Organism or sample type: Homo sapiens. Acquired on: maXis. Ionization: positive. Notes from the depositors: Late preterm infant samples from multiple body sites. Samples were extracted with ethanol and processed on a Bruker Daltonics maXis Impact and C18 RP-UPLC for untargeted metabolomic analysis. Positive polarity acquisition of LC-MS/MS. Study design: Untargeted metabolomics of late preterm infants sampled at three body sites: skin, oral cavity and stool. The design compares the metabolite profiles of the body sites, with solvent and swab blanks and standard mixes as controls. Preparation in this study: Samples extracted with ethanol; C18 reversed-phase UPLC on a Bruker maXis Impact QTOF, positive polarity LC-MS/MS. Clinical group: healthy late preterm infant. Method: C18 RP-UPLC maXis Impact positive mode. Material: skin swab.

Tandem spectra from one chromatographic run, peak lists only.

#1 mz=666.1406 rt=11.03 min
strong (>30%): 115.076 117.094 351.231 389.257 409.270 438.288 447.299 467.310 467.813 496.332 505.339 525.353 563.380 621.413

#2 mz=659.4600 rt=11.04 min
strong (>30%): 409.268 438.295 467.311 496.333 657.440 657.775
medium (5-30%): 380.249 389.256 408.264 437.285 445.280 447.301 505.334 563.383

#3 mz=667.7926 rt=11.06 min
strong (>30%): 667.791
weak (<5%): 117.091 233.176 313.202 380.252 389.252 409.275 438.291 447.295 467.313 505.334 525.352 563.383 621.415

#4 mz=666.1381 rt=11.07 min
strong (>30%): 174.074 203.093 380.249 389.255 409.272 438.287 438.792 447.295 467.313 496.334 505.339 525.355 563.380 621.414

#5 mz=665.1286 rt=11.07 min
strong (>30%): 175.134 380.249 389.253 409.269 438.289 438.790 447.297 467.311 467.811 496.336 505.339 525.353 563.377 621.427

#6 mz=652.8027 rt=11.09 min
strong (>30%): 108.086 337.108
medium (5-30%): 99.081 117.091 137.107 157.123 175.135 338.109 447.297 505.340 563.378 649.112 649.448 649.783

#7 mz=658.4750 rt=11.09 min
strong (>30%): 117.091 380.248 389.254 409.270 409.772 438.289 438.793 447.298 467.313 496.330 496.835 505.338 525.354 563.384

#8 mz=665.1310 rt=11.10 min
strong (>30%): 117.091 380.247 389.255 409.269 409.771 438.290 447.297 467.310 496.333 505.342 525.353 554.378 563.376 621.424

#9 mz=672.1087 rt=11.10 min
strong (>30%): 668.459 668.795 669.129
medium (5-30%): 249.066 505.336 668.127 669.466 672.118
weak (<5%): 209.033 286.889 389.256 563.376 655.369 667.791

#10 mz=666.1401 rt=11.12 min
strong (>30%): 331.210 380.250 389.251 409.271 438.290 438.790 447.296 467.312 467.816 496.332 505.339 525.356 563.380 621.425

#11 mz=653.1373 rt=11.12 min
strong (>30%): 108.085 117.091 175.134 337.107 389.254
medium (5-30%): 87.044 99.080 115.073 137.107 157.124 233.177 447.294 505.340 563.379

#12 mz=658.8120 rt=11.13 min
strong (>30%): 117.092 351.227 380.249 389.254 409.270 409.773 438.292 438.794 447.297 467.312 467.815 496.330 505.337 525.355

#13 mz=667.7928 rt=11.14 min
strong (>30%): 667.792
weak (<5%): 380.250 389.255 409.267 438.290 438.794 447.296 467.312 467.813 496.332 505.339 525.353 563.382 621.423

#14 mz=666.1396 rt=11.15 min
strong (>30%): 117.091 380.249 389.255 409.269 438.291 447.296 467.311 467.813 496.332 496.835 505.338 525.355 563.379 621.424

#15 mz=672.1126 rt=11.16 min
strong (>30%): 668.460 668.795 669.130
medium (5-30%): 174.074 563.380 621.417 667.794 668.127 669.453 672.117
weak (<5%): 247.049 286.885 307.109 505.332

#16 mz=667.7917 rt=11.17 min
strong (>30%): 667.792
weak (<5%): 117.091 380.249 389.255 409.269 409.772 438.292 438.794 447.297 467.312 496.335 505.339 563.380 621.422

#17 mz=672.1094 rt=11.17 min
strong (>30%): 668.461 668.795
medium (5-30%): 505.338 667.797 668.126 669.130 669.467 672.117
weak (<5%): 174.076 203.095 249.065 447.294 563.381 621.423

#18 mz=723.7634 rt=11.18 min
strong (>30%): 667.456 667.792 668.127
medium (5-30%): 668.463 668.792
weak (<5%): 667.096 669.123

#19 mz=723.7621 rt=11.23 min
strong (>30%): 667.457 667.791 668.123 668.461
medium (5-30%): 668.797
weak (<5%): 667.111 668.231

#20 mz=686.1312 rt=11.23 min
strong (>30%): 686.133
medium (5-30%): 380.244 438.290 667.788
weak (<5%): 115.075 174.072 203.100 232.118 261.141 338.110 426.236 496.331 619.408 679.461

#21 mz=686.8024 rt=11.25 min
strong (>30%): 686.802
medium (5-30%): 337.104 467.310
weak (<5%): 115.076 175.132 387.229 409.254 445.279 447.297 467.819 503.316 505.334 554.370 621.422

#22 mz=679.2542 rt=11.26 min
strong (>30%): 337.109 365.138 676.786 677.123 677.448
medium (5-30%): 288.883 338.115 366.139 380.248 389.252 409.268 447.292 467.300 505.332

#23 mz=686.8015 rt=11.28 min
strong (>30%): 686.804
medium (5-30%): 261.135 679.467
weak (<5%): 115.076 117.092 380.250 389.252 409.270 438.296 467.314 505.339 525.352 554.371 621.424

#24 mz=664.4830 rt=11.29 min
strong (>30%): 380.248 389.254 409.271 409.769 438.288 438.792 447.295 467.314 467.812 496.329 505.337 525.352 563.383 621.419

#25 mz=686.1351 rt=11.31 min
strong (>30%): 686.133
medium (5-30%): 117.091 379.240 389.255 409.272 438.290 447.296 467.314 505.342 525.348 621.422 679.460
weak (<5%): 115.074 337.111

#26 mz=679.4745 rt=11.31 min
strong (>30%): 337.109 365.139 676.789 677.123 677.458
medium (5-30%): 117.092 366.140 380.248 409.268 438.291 447.297 496.330 505.341 677.792

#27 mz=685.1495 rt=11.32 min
strong (>30%): 313.201 389.252 409.269 438.289 438.789 447.295 467.307 467.812 496.329 496.833 505.333 563.381 621.419 679.464

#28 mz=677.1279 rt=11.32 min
strong (>30%): 337.107 365.139 677.122
medium (5-30%): 115.076 380.249 389.249 409.272 409.773 437.282 438.288 447.297 467.313 496.329 505.336

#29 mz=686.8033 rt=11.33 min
strong (>30%): 686.803
weak (<5%): 117.091 380.252 389.251 409.274 438.291 447.295 467.312 496.334 505.340 525.352 621.421 622.425 679.467

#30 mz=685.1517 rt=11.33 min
strong (>30%): 175.135 313.205 380.250 389.248 409.269 438.291 447.294 467.816 496.334 505.338 525.359 563.383 621.419 679.463

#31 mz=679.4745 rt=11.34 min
strong (>30%): 337.108 365.138 438.291 676.788 677.124 677.452
medium (5-30%): 366.142 389.254 409.266 447.294 467.311 496.332 525.352 677.791

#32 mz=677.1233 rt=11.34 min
strong (>30%): 337.107 365.138 677.121
medium (5-30%): 117.091 380.249 389.251 409.269 409.774 438.290 447.296 467.315 496.335 505.333 563.377

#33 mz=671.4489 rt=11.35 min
strong (>30%): 667.792 668.126 668.461
medium (5-30%): 667.459 668.792 669.128
weak (<5%): 87.045 108.084 117.092 175.134 233.175 505.336 621.419 669.429

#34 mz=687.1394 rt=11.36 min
strong (>30%): 687.138
weak (<5%): 380.249 389.252 409.267 438.294 438.790 447.295 467.311 496.329 505.339 525.352 563.378 621.421 679.463

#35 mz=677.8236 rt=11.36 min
strong (>30%): 337.107 365.140 380.248 409.269 438.289 467.312
medium (5-30%): 366.141 389.251 409.770 447.296 467.812 496.332 505.336 525.352

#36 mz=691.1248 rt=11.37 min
strong (>30%): 687.473 687.807 688.143
medium (5-30%): 687.141 688.477
weak (<5%): 686.804 688.810

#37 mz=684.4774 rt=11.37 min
strong (>30%): 380.246 389.254 409.269 409.770 438.293 438.789 447.295 467.313 496.331 505.338 554.374 563.376 621.422 679.463

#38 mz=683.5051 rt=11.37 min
strong (>30%): 351.230 380.249 389.253 409.270 409.776 438.292 438.791 447.296 467.313 496.332 505.338 525.351 621.418 679.464

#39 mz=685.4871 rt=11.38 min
strong (>30%): 380.250 389.253 409.270 409.771 438.286 438.794 447.295 467.310 496.837 505.335 525.353 563.375 621.419 679.465

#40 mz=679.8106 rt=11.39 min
strong (>30%): 337.106 365.138 380.249 389.255 409.269 438.289 447.294 467.311 496.333 676.789 677.120
medium (5-30%): 409.771 438.795 525.355

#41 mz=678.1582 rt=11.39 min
strong (>30%): 337.108 365.137 380.249 389.252 409.270 438.291 447.293 467.311 496.331
medium (5-30%): 175.133 409.770 505.337 525.353 525.854

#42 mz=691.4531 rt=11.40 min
strong (>30%): 687.808 688.141
medium (5-30%): 687.138 687.474 688.474 688.809 691.459
weak (<5%): 117.092 247.048 249.061 365.146 481.227 563.380 679.462

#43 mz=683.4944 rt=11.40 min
strong (>30%): 380.245 389.253 409.267 438.290 438.791 447.296 467.310 467.813 496.332 496.834 505.335 525.349 621.418 679.463

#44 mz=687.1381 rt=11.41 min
strong (>30%): 687.138
weak (<5%): 380.247 389.253 409.270 438.291 447.295 467.312 496.332 496.833 505.338 525.355 563.378 621.421 679.467

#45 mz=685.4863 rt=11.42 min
strong (>30%): 351.226 380.247 389.252 409.268 409.770 438.290 447.295 467.311 467.814 496.331 505.338 563.380 621.419 679.462

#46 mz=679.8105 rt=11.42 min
strong (>30%): 337.106 365.138 380.250 389.253 409.269 438.292 447.293 467.312 467.814 496.333 505.337 554.376 677.121
medium (5-30%): 621.422

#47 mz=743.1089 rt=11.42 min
strong (>30%): 686.804 687.142 687.470
medium (5-30%): 687.807 688.143
weak (<5%): 686.469

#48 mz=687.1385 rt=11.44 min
strong (>30%): 687.139
weak (<5%): 380.248 389.254 409.269 438.291 447.296 467.312 496.331 496.834 505.339 525.354 563.379 621.421 679.465

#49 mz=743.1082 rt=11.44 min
strong (>30%): 686.804 687.139 687.471 687.807
medium (5-30%): 688.143
weak (<5%): 337.106 338.108 687.047 687.588 688.474

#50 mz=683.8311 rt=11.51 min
strong (>30%): 117.090 380.250 389.253 409.271 438.289 447.294 467.312 467.815 496.333 505.337 525.352 563.378 621.421 679.465

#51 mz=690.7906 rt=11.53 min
strong (>30%): 687.138 687.472 687.806
medium (5-30%): 686.800 688.142 688.475

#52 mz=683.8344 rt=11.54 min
strong (>30%): 351.228 380.249 389.252 409.269 438.292 447.296 467.311 467.813 496.332 505.338 525.354 563.376 621.425 679.463

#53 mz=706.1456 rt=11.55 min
strong (>30%): 365.138 706.151
medium (5-30%): 366.141 438.286 438.792 467.814 686.798 687.139
weak (<5%): 232.111 389.256 467.310 496.339 505.339 679.450

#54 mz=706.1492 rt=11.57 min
strong (>30%): 365.138 706.149
medium (5-30%): 366.145
weak (<5%): 175.132 387.234 389.255 409.266 438.289 467.311 467.816 496.331 505.332 679.476 687.139

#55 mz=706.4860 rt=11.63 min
strong (>30%): 706.486
medium (5-30%): 365.138
weak (<5%): 366.143 380.255 389.257 409.270 409.772 438.291 447.296 467.313 496.329 525.357 621.419 679.464

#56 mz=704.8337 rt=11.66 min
strong (>30%): 365.139 380.249 409.269 438.290 447.296 467.311
medium (5-30%): 389.254 467.814 496.332 505.338 525.356 563.380 621.423 679.455

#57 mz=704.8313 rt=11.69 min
strong (>30%): 117.090 365.139 380.247 389.253 409.269 438.290 447.295 467.309 496.330 505.336 525.355 563.379 621.423 679.458

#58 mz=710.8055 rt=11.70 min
strong (>30%): 707.154 707.488 707.824
medium (5-30%): 365.138 366.143 706.488 706.821 708.159 710.806
weak (<5%): 117.090 232.118 447.293 563.374 706.144

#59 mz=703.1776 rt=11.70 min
strong (>30%): 365.140 380.249 389.253 409.269 438.292 438.793 447.295 467.310 467.813 496.334 496.834 505.334 525.353 679.464

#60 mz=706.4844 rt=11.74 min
strong (>30%): 706.485
weak (<5%): 365.139 380.248 389.252 409.269 438.290 447.296 467.310 467.812 496.331 505.338 563.379 621.420 679.464

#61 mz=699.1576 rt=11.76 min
strong (>30%): 117.091 380.250 389.253 409.270 438.291 447.296 467.310 496.331 496.834 505.337 525.353 554.373 563.377 679.461

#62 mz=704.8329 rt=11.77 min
strong (>30%): 365.139 380.248 409.268 409.772 438.288 447.297 467.311 496.331 496.835 505.338 525.354 563.380 621.422 679.460

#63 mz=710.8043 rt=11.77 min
strong (>30%): 707.154 707.488
medium (5-30%): 365.140 706.486 706.817 707.822 708.153
weak (<5%): 366.141 563.381 679.459 710.811

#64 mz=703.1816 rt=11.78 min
strong (>30%): 380.249 389.255 409.271 409.769 438.289 447.294 467.311 496.331 496.833 505.336 525.352 563.378 621.420 679.462

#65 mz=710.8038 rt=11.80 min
strong (>30%): 707.154 707.488
medium (5-30%): 365.139 706.818 707.824 708.155
weak (<5%): 679.466 706.489

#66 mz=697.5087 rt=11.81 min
strong (>30%): 380.249 389.251 409.268 409.770 438.291 438.790 447.295 467.309 467.813 496.330 505.337 525.352 554.372
medium (5-30%): 496.834

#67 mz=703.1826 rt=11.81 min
strong (>30%): 380.248 389.254 409.269 438.289 438.791 447.293 467.309 467.813 496.331 496.832 505.337 525.353 621.422 679.462

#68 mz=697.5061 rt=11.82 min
strong (>30%): 117.091 351.226 380.249 389.254 409.270 438.292 438.796 447.299 467.311 467.814 496.331 496.835 505.338 525.351

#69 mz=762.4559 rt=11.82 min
strong (>30%): 706.151 706.484 706.821 707.153
medium (5-30%): 707.491
weak (<5%): 706.597 707.074 707.813

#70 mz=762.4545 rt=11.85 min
strong (>30%): 706.151 706.485 706.820 707.154
medium (5-30%): 707.486
weak (<5%): 707.053 707.829

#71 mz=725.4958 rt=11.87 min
strong (>30%): 725.495
medium (5-30%): 438.288 467.312 467.809 554.372 563.380 679.467 706.155 706.483 706.824
weak (<5%): 408.262 409.768 447.293 621.413

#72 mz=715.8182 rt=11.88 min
strong (>30%): 715.817
medium (5-30%): 157.102 380.246 389.256 409.269 438.293 447.297 448.295 467.311 621.410 679.467 712.420 712.461 712.792

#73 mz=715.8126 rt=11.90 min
strong (>30%): 715.818
medium (5-30%): 115.077 389.254 437.286 438.287 447.288 467.320 495.325 496.331 525.354 679.465 700.478 712.146 712.476

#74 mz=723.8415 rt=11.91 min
strong (>30%): 186.125 380.246 437.286 438.289 447.298 467.309 467.813 496.330 505.336 525.349 612.414 706.151 706.471 706.815

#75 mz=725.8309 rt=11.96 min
strong (>30%): 725.831
weak (<5%): 117.092 175.132 380.248 409.268 409.770 438.297 447.286 467.305 505.338 525.346 621.424 679.455 706.486

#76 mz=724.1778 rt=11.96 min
strong (>30%): 175.132 380.246 389.250 409.271 438.288 438.788 439.300 467.312 496.329 505.334 554.372 563.375 621.415 706.137

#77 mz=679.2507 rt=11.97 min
strong (>30%): 337.108 365.138
medium (5-30%): 338.108 366.139 677.401
weak (<5%): 367.138 677.452

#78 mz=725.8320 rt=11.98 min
strong (>30%): 725.831
weak (<5%): 175.134 389.251 409.273 409.767 438.290 447.298 467.308 496.336 505.334 525.354 554.376 563.378 706.153

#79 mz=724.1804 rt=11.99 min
strong (>30%): 371.241 380.247 389.250 409.267 409.770 438.288 447.291 467.308 467.806 496.329 525.353 554.370 679.458 706.478

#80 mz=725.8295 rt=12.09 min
strong (>30%): 725.830
weak (<5%): 117.090 380.249 389.250 409.270 438.292 447.294 467.312 496.331 505.336 525.846 563.379 621.410 679.466

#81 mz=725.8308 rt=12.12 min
strong (>30%): 725.830
weak (<5%): 117.091 380.248 389.255 409.270 438.289 447.293 467.310 496.332 505.335 525.352 554.873 621.415 679.460

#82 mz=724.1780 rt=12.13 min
strong (>30%): 380.246 389.251 409.267 438.288 438.789 467.312 496.329 496.832 525.353 554.368 554.880 563.377 621.418 679.457

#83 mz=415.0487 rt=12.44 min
strong (>30%): 149.059
medium (5-30%): 105.033 150.064 150.984 195.011 212.987 220.989 230.996 239.003 265.018 283.027
weak (<5%): 168.995 257.011 284.031
